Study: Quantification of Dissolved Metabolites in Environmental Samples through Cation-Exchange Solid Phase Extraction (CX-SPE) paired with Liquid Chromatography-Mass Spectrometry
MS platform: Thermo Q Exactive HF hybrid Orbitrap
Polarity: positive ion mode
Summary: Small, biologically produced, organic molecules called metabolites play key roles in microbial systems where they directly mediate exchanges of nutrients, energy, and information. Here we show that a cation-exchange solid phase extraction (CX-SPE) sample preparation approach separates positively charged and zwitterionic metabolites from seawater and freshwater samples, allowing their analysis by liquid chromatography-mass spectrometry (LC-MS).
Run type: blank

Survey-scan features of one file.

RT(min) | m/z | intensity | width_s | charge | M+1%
4.11 | 255.207 | 2.0e4 | 23 | - | -
4.11 | 164.093 | 2.0e4 | 10 | - | -
4.11 | 452.322 | 1.9e4 | 6 | - | -
4.11 | 370.186 | 1.6e4 | 11 | - | -
4.12 | 368.601 | 2.7e4 | 17 | - | -
4.12 | 474.145 | 2.6e4 | 11 | - | -
4.12 | 152.071 | 2.0e4 | 23 | - | -
4.12 | 299.160 | 1.9e4 | 6 | - | -
4.12 | 261.160 | 1.7e4 | 12 | - | -
4.12 | 251.223 | 1.7e4 | 10 | - | -
4.14 | 215.103 | 2.4e4 | 7 | - | -
4.14 | 150.091 | 2.0e4 | 25 | - | -
4.14 | 100.051 | 2.0e4 | 21 | - | -
4.14 | 300.202 | 1.9e4 | 23 | - | -
4.14 | 382.201 | 1.8e4 | 41 | - | -
4.15 | 277.199 | 4.5e4 | 249 | - | -
4.15 | 211.294 | 2.8e4 | 52 | - | -
4.15 | 212.901 | 2.6e4 | 51 | - | -
4.15 | 86.097 | 2.0e4 | 11 | - | -
4.15 | 134.097 | 1.7e4 | 5 | - | -
4.17 | 178.986 | 2.2e4 | 52 | - | -
4.17 | 165.139 | 1.8e4 | 10 | - | -
4.17 | 439.211 | 1.8e4 | 7 | - | -
4.17 | 289.176 | 1.7e4 | 6 | - | -
4.17 | 176.092 | 1.6e4 | 8 | - | -
4.18 | 141.114 | 1.9e4 | 8 | - | -
4.20 | 227.267 | 2.2e4 | 27 | - | -
4.20 | 101.108 | 2.0e4 | 25 | - | -
4.22 | 421.233 | 2.3e4 | 14 | - | -
4.22 | 250.941 | 2.1e4 | 19 | - | -
4.22 | 398.994 | 1.8e4 | 9 | - | -
4.22 | 154.050 | 1.8e4 | 7 | - | -
4.23 | 505.120 | 3.0e4 | 86 | - | -
4.23 | 203.045 | 2.0e4 | 16 | - | -
4.23 | 355.102 | 1.9e4 | 7 | - | -
4.23 | 357.967 | 1.8e4 | 10 | - | -
4.23 | 110.080 | 1.8e4 | 24 | - | -
4.23 | 302.138 | 1.6e4 | 11 | - | -
4.25 | 126.077 | 3.2e4 | 6 | - | -
4.25 | 464.993 | 2.0e4 | 24 | - | -
